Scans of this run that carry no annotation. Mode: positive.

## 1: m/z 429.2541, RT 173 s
147.1024; 999
103.0719; 662
133.0874; 546
177.1123; 546
89.0559; 443
221.1449; 424
359.2318; 424
418.1313; 419
265.1605; 404
399.0703; 400

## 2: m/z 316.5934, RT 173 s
249.1128; 999
167.0729; 742
116.9874; 665
98.9761; 587
314.0939; 505
301.0143; 431
283.0481; 400
271.0919; 397
287.0834; 377
220.0537; 338

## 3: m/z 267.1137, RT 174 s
249.1113; 999
250.1132; 117
237.1103; 53
187.0742; 48
257.0788; 42

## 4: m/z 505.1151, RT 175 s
443.1677; 999
444.1707; 958
177.1606; 697
320.9182; 579
418.0038; 502
446.8648; 466
323.1268; 451
368.1070; 451
276.1394; 441
259.1039; 436

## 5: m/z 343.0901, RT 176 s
181.0491; 999
121.0303; 256
200.0603; 229
327.1308; 227
238.0397; 209
319.0278; 207
177.0979; 205
243.0891; 203
296.0825; 201
174.1075; 197

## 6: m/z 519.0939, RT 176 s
507.4819; 999
498.9983; 790
464.0770; 557
130.0537; 538
439.0986; 519
454.9424; 504
181.0495; 500
454.1609; 495
342.9177; 490
498.5099; 490

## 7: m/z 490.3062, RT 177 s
473.2933; 999
133.0851; 332
474.2983; 306
103.0743; 250
147.0999; 166
177.1179; 71
221.1363; 67
475.2990; 65
297.1875; 56
385.2450; 55

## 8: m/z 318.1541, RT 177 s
181.0564; 999
219.0159; 663
265.0540; 663
277.0163; 522
302.1574; 472
182.0246; 468
283.0788; 413
136.9202; 409
290.0829; 400
299.1544; 381

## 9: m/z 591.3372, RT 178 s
548.3302; 999
177.1138; 965
185.0822; 818
436.8291; 710
574.2004; 697
252.8288; 650
133.0870; 570
537.8528; 570
424.7894; 563
380.1131; 550

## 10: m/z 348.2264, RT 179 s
229.1422; 999
138.0618; 471
137.0605; 349
290.0867; 349
297.1437; 306
327.0880; 257
164.0770; 250
313.9598; 236
163.0683; 233
271.9454; 231

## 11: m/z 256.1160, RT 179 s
234.1089; 999
236.1067; 912
153.1400; 780
141.1285; 759
93.0696; 715
125.0504; 627
238.9458; 584
239.1472; 547
251.0831; 547
165.0866; 540

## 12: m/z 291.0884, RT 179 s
282.0977; 999
267.1179; 613
137.0581; 543
201.0713; 440
250.0515; 440
181.0482; 426
190.9905; 343
273.0832; 340
116.9843; 286
243.0512; 276

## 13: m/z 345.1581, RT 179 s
137.0606; 999
163.0741; 487
327.1559; 237
203.1065; 213
131.0506; 202
133.0637; 185
295.1362; 176
189.0941; 145
262.0667; 140
181.0620; 112

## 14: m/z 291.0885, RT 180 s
137.0543; 999
158.9954; 442
155.0708; 360
219.0771; 348
130.0953; 332
282.0892; 332
255.1725; 304
248.8951; 294
181.0495; 276
283.0516; 260

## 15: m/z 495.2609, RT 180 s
129.0974; 999
475.3379; 999
393.2176; 964
359.1501; 903
163.0811; 877
324.1320; 869
431.7032; 843
369.1482; 817
377.8817; 817
422.8129; 782

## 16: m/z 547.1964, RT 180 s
340.3830; 999
526.9898; 827
433.9343; 773
129.0536; 694
426.0949; 671
448.8185; 671
376.8159; 663
394.9475; 655
408.2347; 632
305.1310; 609

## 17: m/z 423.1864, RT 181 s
167.0691; 999
193.0860; 220
387.1775; 179
405.1923; 162
355.1572; 146
163.0777; 104
168.0725; 71
181.0831; 65
219.0999; 54
388.1819; 44

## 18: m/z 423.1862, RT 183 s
167.0692; 999
387.1757; 227
193.0853; 183
405.1911; 163
355.1509; 145
163.0735; 123
168.0748; 97
356.1509; 93
233.1143; 77
388.1798; 76

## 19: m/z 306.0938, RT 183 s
287.0195; 999
227.9078; 900
158.9991; 801
252.0922; 779
208.0501; 715
263.0607; 715
250.8093; 694
174.9655; 609
213.1259; 595
221.1114; 588

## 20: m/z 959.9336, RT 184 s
899.5871; 999
787.1680; 850
382.1450; 783
957.9843; 738
923.3278; 723
519.9882; 701
789.4817; 559
919.7076; 552
156.0701; 507
371.0989; 500

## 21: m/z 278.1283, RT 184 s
205.0848; 999
100.0728; 896
183.0775; 857
209.0758; 818
269.9118; 700
267.1237; 676
181.0875; 668
207.0987; 621
250.1582; 605
177.0379; 551

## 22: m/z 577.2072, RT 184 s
575.2089; 999
177.0870; 131
391.3574; 99
295.0748; 89
390.1385; 89
565.1091; 88
168.0721; 82
166.0452; 80
303.1643; 80
391.8499; 74

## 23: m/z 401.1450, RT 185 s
383.1479; 999
330.1113; 376
167.0718; 239
331.1161; 172
310.0863; 156
368.1265; 155
337.1047; 145
384.1416; 143
339.1188; 134
293.0812; 125

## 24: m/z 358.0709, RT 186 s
310.0884; 999
319.0886; 931
281.0894; 714
133.0867; 574
191.0663; 569
175.0789; 526
193.0430; 521
296.0525; 502
325.1171; 497
183.0978; 468

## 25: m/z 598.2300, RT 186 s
205.0865; 999
401.1546; 975
265.1041; 916
201.0467; 639
139.0422; 634
357.0701; 634
168.0849; 556
190.0660; 526
506.2142; 512
181.0464; 507

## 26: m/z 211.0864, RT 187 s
123.1198; 999
175.1460; 867
123.0036; 808
154.1695; 727
193.0031; 705
176.0781; 602
180.0749; 566
193.1147; 477
189.9512; 441
96.9941; 389

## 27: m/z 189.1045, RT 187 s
171.0996; 999
97.1022; 878
125.0944; 592
128.1096; 431
152.9462; 330
102.9694; 209
170.9560; 185
184.1685; 85

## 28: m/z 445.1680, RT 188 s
443.2343; 999
310.9145; 170
405.1525; 154
188.0508; 152
175.1105; 137
133.0856; 109
366.1019; 108
190.0553; 106
442.2904; 102
185.1064; 100

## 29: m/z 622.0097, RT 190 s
540.0117; 999
477.9882; 557
287.9465; 375
248.0310; 364
204.9719; 327
180.0841; 316
266.9258; 311
558.0101; 311
360.8029; 295
457.9874; 295

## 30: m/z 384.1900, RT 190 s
334.0625; 999
382.1964; 976
281.9140; 877
151.0406; 808
234.0651; 747
367.0825; 747
267.1580; 732
300.8644; 671
351.0186; 671
283.1758; 625

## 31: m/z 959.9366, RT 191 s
404.4877; 999
717.2945; 991
815.8603; 910
567.2312; 874
647.8046; 848
713.9428; 785
713.9771; 714
337.1107; 634
745.0925; 634
725.8356; 607

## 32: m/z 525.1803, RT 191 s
181.0481; 999
523.2444; 339
239.0856; 259
498.5262; 245
454.6512; 230
481.2148; 222
429.3471; 205
525.1859; 203
223.0923; 188
169.0854; 184

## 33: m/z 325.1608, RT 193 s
182.0597; 999
251.1604; 955
316.8869; 893
309.1455; 884
225.0034; 858
225.0602; 849
201.0401; 840
221.8651; 822
272.8997; 778
323.1890; 716

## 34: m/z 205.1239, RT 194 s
178.1179; 999
197.1464; 179
196.1315; 166
170.9570; 104
195.0748; 96
179.1226; 83
137.1304; 81
187.9795; 74
188.0188; 67
183.0100; 43

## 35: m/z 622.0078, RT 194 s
540.0153; 999
477.9960; 687
351.9585; 474
365.8453; 443
558.0079; 428
229.9205; 422
455.9802; 409
287.9412; 388
248.9347; 357
393.9643; 355

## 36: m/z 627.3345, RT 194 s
446.0263; 999
372.8492; 923
594.8684; 905
522.9882; 846
325.0778; 734
207.0603; 692
163.0761; 641
179.0035; 641
419.0533; 632
471.1291; 623

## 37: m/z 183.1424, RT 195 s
156.1373; 999
157.1426; 249
100.0770; 232
83.0878; 101
181.0850; 81
84.9588; 62
166.9550; 59
88.9287; 58
137.0938; 57
120.9798; 54

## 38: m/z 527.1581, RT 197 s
181.0488; 999
185.0802; 203
343.1008; 161
199.0600; 130
325.0899; 81
182.0524; 76

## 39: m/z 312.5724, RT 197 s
181.0489; 999
301.0740; 533
182.0535; 207
298.0364; 137
215.0172; 107
301.1999; 92
310.0771; 90
273.0341; 81
170.9997; 77
292.8980; 76

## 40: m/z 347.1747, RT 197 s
345.1818; 999
307.8676; 562
192.0733; 557
133.0831; 552
299.1404; 517
252.0841; 462
251.9072; 457
328.2185; 442
287.9341; 437
296.1055; 432

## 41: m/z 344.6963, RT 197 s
181.0550; 999
233.0764; 586
214.7845; 501
255.1103; 443
265.0695; 416
277.0924; 416
140.0410; 409
294.1292; 375
205.0229; 334
296.9239; 327

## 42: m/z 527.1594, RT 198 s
181.0486; 999
343.1003; 379
185.0787; 273
325.0916; 194
199.0530; 134
486.3110; 123
184.0520; 118
484.7386; 109
109.0630; 108
493.9893; 106

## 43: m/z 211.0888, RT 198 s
149.0604; 999
192.0918; 361
168.9275; 339
188.0371; 176
134.0088; 163
211.0881; 65

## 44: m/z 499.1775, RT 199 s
151.0380; 999
185.0788; 639
169.0501; 346
313.0932; 221
152.0414; 219
295.0872; 206
154.0634; 100
296.0837; 98
389.3507; 87
125.0550; 86

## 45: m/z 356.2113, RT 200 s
133.0865; 999
103.0748; 713
177.1113; 698
147.1007; 330
102.0636; 309
89.0612; 256
166.0899; 214
353.2138; 196
195.1096; 170
131.0729; 142

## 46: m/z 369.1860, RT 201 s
367.2108; 999
251.1240; 485
133.0848; 372
208.0586; 346
147.1010; 343
181.1227; 343
293.1427; 339
315.8429; 335
115.0362; 324
182.0970; 324

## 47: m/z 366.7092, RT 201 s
251.1281; 999
309.1655; 745
365.1900; 370
103.0751; 327
251.0784; 266
337.8959; 247
101.0579; 230
293.1424; 209
317.9733; 200
251.1917; 190

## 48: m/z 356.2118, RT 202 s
133.0844; 999
97.0944; 570
263.1284; 485
283.8954; 481
300.9076; 457
225.0408; 438
207.0869; 405
153.0899; 335
338.9072; 320
153.0626; 306

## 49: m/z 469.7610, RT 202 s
461.7755; 999
467.2545; 828
262.1306; 781
468.2567; 764
319.8445; 723
218.0985; 670
338.8823; 670
390.8444; 646
447.5030; 641
291.1449; 629

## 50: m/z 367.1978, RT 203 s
133.0865; 999
251.1277; 745
365.2007; 580
177.1136; 501
113.0583; 416
293.1367; 380
291.1538; 355
201.0114; 283
352.1788; 249
173.1117; 239

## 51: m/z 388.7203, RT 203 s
103.0743; 999
89.0587; 644
133.0839; 347
177.1117; 235
380.7221; 217
332.8568; 216
366.1970; 201
300.1586; 160
271.9322; 158
251.0803; 148

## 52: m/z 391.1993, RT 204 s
388.7033; 999
380.7187; 653
370.8996; 546
354.1160; 430
314.9971; 407
173.1004; 392
382.1031; 392
310.9278; 377
318.2209; 354
135.0392; 342

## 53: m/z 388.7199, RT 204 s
133.0842; 999
366.7047; 624
338.8987; 601
103.0746; 483
159.0655; 378
259.0817; 354
232.1281; 344
327.1534; 344
168.0705; 341
306.1485; 338

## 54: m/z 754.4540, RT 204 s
103.0739; 999
415.8132; 511
292.1424; 475
653.1234; 441
277.1657; 393
193.0867; 384
665.3944; 384
616.1495; 379
738.4710; 354
739.4622; 354

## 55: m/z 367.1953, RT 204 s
251.1268; 999
265.1422; 500
233.1108; 493
195.1042; 448
164.0976; 409
365.1964; 406
318.3686; 375
365.1075; 375
318.9143; 350
181.0530; 340

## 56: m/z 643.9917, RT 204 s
333.0595; 999
335.0653; 357
341.2108; 306
334.0657; 282
213.1163; 279
564.3709; 238
584.8131; 238
476.0532; 235
642.3329; 235
155.0306; 230

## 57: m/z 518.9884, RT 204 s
507.4919; 999
508.0010; 366
181.0728; 274
478.1156; 274
361.9271; 243
435.1026; 238
323.2161; 236
392.7469; 234
447.8671; 234
224.0976; 231

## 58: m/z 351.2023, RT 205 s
320.8638; 999
245.0100; 972
219.0127; 917
179.0200; 852
235.0955; 825
202.1159; 816
327.1522; 742
316.8926; 733
255.0918; 669
333.1392; 660

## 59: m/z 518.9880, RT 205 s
507.4959; 999
508.0026; 484
507.9543; 320
333.0554; 307
492.2657; 307
516.5096; 297
516.2886; 295
427.0633; 266
498.9833; 243
496.1592; 220

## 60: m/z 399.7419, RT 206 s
133.0851; 999
89.0574; 570
103.0747; 410
147.1009; 357
177.1148; 266
89.0706; 196
283.1713; 180
371.2230; 176
388.8657; 155
104.0760; 119

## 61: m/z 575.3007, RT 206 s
575.3090; 999
333.0647; 432
133.0892; 396
102.0702; 354
345.3192; 340
419.0965; 318
189.0741; 313
95.0083; 299
521.0273; 288
89.0618; 285

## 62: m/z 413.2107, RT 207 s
410.7206; 999
89.0595; 571
385.0405; 546
388.8849; 468
161.9929; 375
166.0818; 365
365.1607; 359
254.1448; 356
315.1494; 337
407.2301; 331

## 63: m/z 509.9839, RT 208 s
507.5010; 999
498.4924; 551
498.9930; 541
507.9959; 496
410.3706; 225
451.4902; 221
377.6743; 216
110.0673; 206
280.9419; 204
95.0089; 191

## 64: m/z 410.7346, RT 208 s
103.0753; 999
409.2274; 556
177.1091; 517
386.9356; 462
240.1096; 458
380.1732; 431
388.8845; 419
370.8833; 415
223.2491; 408
89.0589; 403

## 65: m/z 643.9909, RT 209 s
370.8804; 999
635.5383; 965
223.9355; 882
510.3840; 814
549.1719; 798
295.8974; 789
448.1553; 764
490.8529; 764
337.1125; 663
418.1721; 621

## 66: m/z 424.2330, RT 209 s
133.0859; 999
103.0737; 833
89.0579; 694
177.1113; 461
191.1277; 270
147.0999; 234
327.2048; 190
175.0926; 181
366.2593; 158
197.1127; 152

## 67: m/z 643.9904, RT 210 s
271.0971; 999
195.0448; 975
328.0076; 886
597.2789; 853
517.8284; 829
639.3859; 829
561.1801; 821
641.8471; 804
153.0924; 780
410.8878; 780

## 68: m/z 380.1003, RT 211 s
181.0457; 999
249.0624; 926
371.2330; 701
137.0615; 640
338.0670; 616
136.1035; 609
229.0148; 609
245.0556; 597
309.1722; 579
320.1551; 560

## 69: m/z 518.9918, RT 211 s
507.4971; 999
508.0034; 610
209.0858; 423
332.3089; 408
424.1935; 381
489.4694; 366
502.3867; 366
251.1270; 362
454.9390; 351
323.0512; 339

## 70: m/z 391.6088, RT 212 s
181.0504; 999
183.0721; 494
163.0793; 432
373.1628; 432
389.2373; 389
377.9803; 385
256.8863; 356
239.0950; 341
369.8877; 309
372.1121; 301

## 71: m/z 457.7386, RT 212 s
103.0743; 999
236.1680; 678
454.7339; 673
455.2805; 530
150.1071; 520
343.8522; 520
433.7346; 500
267.1521; 484
367.1135; 454
284.1476; 438

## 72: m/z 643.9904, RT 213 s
151.0374; 999
169.0485; 569
331.1559; 545
181.0447; 433
133.0903; 425
200.0777; 425
189.0915; 409
431.1013; 409
572.8582; 405
287.1209; 396

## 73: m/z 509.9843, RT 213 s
507.4897; 999
498.4915; 554
498.9949; 395
503.4067; 252
507.2787; 227
486.4964; 220
330.9618; 212
480.4917; 191
436.2743; 185
402.0671; 176

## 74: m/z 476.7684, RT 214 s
89.0597; 999
133.0844; 915
147.1061; 819
217.1208; 726
468.2798; 702
474.3033; 690
209.9827; 534
103.0751; 510
354.9893; 502
260.1756; 497

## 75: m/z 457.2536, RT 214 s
133.0860; 999
177.1118; 635
454.2940; 391
103.0724; 367
393.1945; 357
233.9110; 277
176.0979; 262
394.1454; 258
409.1192; 258
131.0743; 250

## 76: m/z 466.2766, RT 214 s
103.0745; 999
177.1099; 625
89.0578; 442
133.0870; 400
147.1000; 367
221.1312; 346
134.0895; 252
217.1236; 216
104.0802; 213
131.0690; 209

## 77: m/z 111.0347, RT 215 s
79.0174; 999
91.0241; 811
88.0197; 181
88.0372; 130

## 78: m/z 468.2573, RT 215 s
103.0744; 999
133.0863; 635
177.1127; 434
448.8538; 359
216.1320; 296
147.0983; 287
466.2461; 287
261.1563; 276
312.8537; 248
325.1530; 239

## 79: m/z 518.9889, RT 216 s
507.4917; 999
274.9809; 239
409.8571; 185
386.4705; 174
300.1111; 163
326.0384; 163
397.4420; 163
321.9217; 160
494.7381; 154
153.0862; 148

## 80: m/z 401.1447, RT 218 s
383.1477; 999
401.1501; 440
191.0782; 363
307.1004; 363
330.1100; 363
378.9161; 355
341.1324; 349
181.0550; 312
277.0407; 298
282.0551; 290

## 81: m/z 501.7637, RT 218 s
441.1496; 999
442.1627; 159
147.1016; 123
133.0888; 116
89.0591; 65
83.0207; 64
215.1195; 44
266.1713; 43
407.8747; 43
323.2073; 41

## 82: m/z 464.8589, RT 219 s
446.8657; 999
388.8868; 779
423.9864; 704
261.1525; 677
452.5229; 639
428.8412; 628
437.9605; 628
374.8162; 617
449.2271; 602
273.8505; 585

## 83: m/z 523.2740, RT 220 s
507.4963; 999
521.3026; 600
512.3062; 567
103.0757; 443
341.8395; 393
178.1125; 368
493.9911; 354
498.4954; 345
270.8284; 326
438.3401; 317

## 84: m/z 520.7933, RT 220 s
507.5011; 999
512.3018; 729
498.4967; 546
507.9882; 480
177.1102; 402
133.0846; 385
103.0733; 339
473.1241; 273
518.2875; 270
519.2797; 268

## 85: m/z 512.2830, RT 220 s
507.4999; 999
133.0871; 576
498.4852; 558
446.1157; 434
343.3346; 427
331.9002; 420
393.0826; 398
116.0875; 373
216.0781; 373
457.1330; 370

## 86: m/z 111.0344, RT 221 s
79.0174; 999
99.0100; 670
88.0220; 620
86.9992; 549
92.9831; 434
93.9527; 390
90.0023; 373
100.0285; 154

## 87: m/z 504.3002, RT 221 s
215.1240; 999
483.1801; 285
133.0853; 276
482.4041; 274
338.3064; 242
205.1010; 226
312.8094; 223
414.8893; 213
247.0781; 211
381.0120; 209

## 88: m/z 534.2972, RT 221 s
133.0848; 999
177.1142; 838
147.1002; 717
506.8290; 666
148.1047; 616
103.0732; 611
192.1292; 600
262.9188; 585
259.1300; 540
317.1542; 540

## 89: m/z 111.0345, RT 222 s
99.0101; 999
91.0220; 969
88.0220; 801
97.9915; 673
97.0410; 228
87.9628; 119

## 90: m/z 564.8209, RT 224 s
89.0562; 999
545.1613; 639
553.8544; 612
326.9955; 596
521.5003; 580
242.1371; 553
491.2956; 548
234.0686; 532
390.0487; 526
167.0701; 515

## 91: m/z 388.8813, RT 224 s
370.8784; 999
368.9483; 532
173.1396; 510
299.9542; 441
166.0773; 436
387.2293; 436
366.1434; 432
386.8856; 406
237.1111; 397
370.1129; 393

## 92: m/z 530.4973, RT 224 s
507.4974; 999
133.0861; 590
470.3410; 351
498.4872; 330
501.1524; 324
304.9002; 312
89.0593; 306
491.5432; 296
395.1335; 281
173.0098; 275

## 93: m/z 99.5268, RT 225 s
97.0279; 999

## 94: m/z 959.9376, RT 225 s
722.8524; 999
772.7659; 863
582.3524; 790
181.0432; 736
489.3206; 736
456.2546; 727
359.1117; 672
321.9313; 663
697.6166; 663
782.1480; 663

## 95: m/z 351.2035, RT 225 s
349.1993; 999
309.9172; 237
244.1050; 217
269.8638; 200
225.1189; 181
251.0184; 181
289.1422; 159
146.1006; 151
331.1907; 151
212.1400; 144

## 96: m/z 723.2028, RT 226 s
544.2851; 999
177.1156; 868
342.8747; 813
281.0774; 738
281.0915; 738
288.1498; 738
594.7914; 639
314.2211; 626
600.8394; 620
562.2879; 577

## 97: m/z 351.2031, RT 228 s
349.1592; 999
312.6817; 680
285.8777; 605
304.1274; 523
333.2151; 483
331.0640; 476
349.2137; 374
251.1263; 354
217.0370; 347
348.1939; 347

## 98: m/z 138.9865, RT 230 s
120.9797; 999
138.9901; 909
84.9579; 685
102.9692; 591
99.0555; 204
134.9426; 49

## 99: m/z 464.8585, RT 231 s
308.9060; 999
463.2317; 890
462.2175; 836
410.8384; 823
310.9196; 612
376.8198; 612
95.0844; 581
277.0913; 569
463.2684; 569
462.8459; 533

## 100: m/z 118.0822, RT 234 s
118.0857; 999
98.9540; 99

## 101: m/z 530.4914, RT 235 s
226.0385; 999
481.0618; 991
360.0880; 983
234.8595; 975
398.9029; 966
462.8528; 950
280.0752; 853
299.0569; 837
152.0583; 779
460.2502; 779

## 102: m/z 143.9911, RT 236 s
120.0259; 999
110.9377; 615
120.9845; 583
84.9589; 536
138.9951; 473
143.9941; 463
88.9522; 431
122.0200; 352
138.0312; 284
111.0864; 263

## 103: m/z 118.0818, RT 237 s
118.0843; 999
118.1106; 143

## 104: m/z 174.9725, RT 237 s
92.8996; 999
156.9680; 976
111.0122; 931
116.9753; 908
93.0764; 863
139.9681; 806
138.9570; 715
157.9743; 613
106.9713; 272

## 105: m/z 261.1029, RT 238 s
181.0574; 999
243.1014; 595
131.1053; 477
206.1230; 235
234.2260; 140

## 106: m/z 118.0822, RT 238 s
118.0858; 999
110.9589; 105

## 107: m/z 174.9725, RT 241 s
156.9620; 999
130.0372; 947

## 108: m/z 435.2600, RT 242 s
279.1115; 999
388.4030; 716
297.0949; 694
433.2526; 694
151.0793; 603
372.8707; 561
398.9842; 556
272.0865; 534
371.2455; 513
137.0633; 491

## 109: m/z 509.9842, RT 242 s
507.5012; 999
507.3015; 584
311.8716; 388
402.4514; 367
507.2479; 355
502.8556; 337
507.8902; 328
477.5778; 301
460.4896; 277
507.7952; 262

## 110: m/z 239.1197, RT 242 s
163.0735; 999
225.0674; 207
105.0362; 196
198.1253; 161
165.0886; 138
216.9672; 121
222.1400; 116

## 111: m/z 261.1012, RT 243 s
151.0576; 999
183.0242; 823
217.0661; 764
240.9364; 764
245.1163; 734
169.0963; 624
257.0197; 624
214.0823; 617
259.1190; 610
202.9111; 573

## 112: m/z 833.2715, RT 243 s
740.6578; 999
131.0873; 893
478.9100; 819
291.0669; 726
175.0383; 701
651.8398; 682
133.0239; 658
216.1401; 658
608.2020; 608
645.1711; 608

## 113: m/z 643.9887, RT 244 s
133.0882; 999
499.2347; 920
616.3173; 920
141.1016; 903
442.1517; 877
614.4504; 850
113.0236; 815
633.3331; 798
422.2845; 780
290.0912; 763

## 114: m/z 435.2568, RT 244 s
317.3380; 999
433.2574; 969
209.1151; 862
398.7187; 809
208.0657; 801
213.1123; 778
347.8350; 740
369.9607; 694
405.2156; 641
274.8811; 618

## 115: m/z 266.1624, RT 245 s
222.1378; 999
136.9998; 807
135.0252; 602
202.1033; 510
175.0256; 475
241.0696; 467
258.1142; 439
109.0406; 128

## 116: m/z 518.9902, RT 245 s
507.5055; 999
498.9927; 755
221.1324; 554
507.9983; 504
177.1156; 425
480.7117; 406
442.4982; 399
466.3156; 389
89.0757; 376
134.0894; 376

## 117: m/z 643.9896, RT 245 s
417.1552; 999
476.1703; 765
449.0604; 754
133.0833; 748
566.1672; 701
151.0755; 655
483.2862; 643
341.1922; 625
307.0628; 608
307.1932; 590

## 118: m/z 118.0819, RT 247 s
118.0844; 999
118.0349; 292

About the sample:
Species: Homo sapiens
Mass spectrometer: maXis
Clinical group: healthy
Method: C18 reverse phase, ESI positive, maXis
Extract: ethanol-water 1:1
Material: facial skin swab
Study: Shiseido skin samples
Tags: skin, beauty products
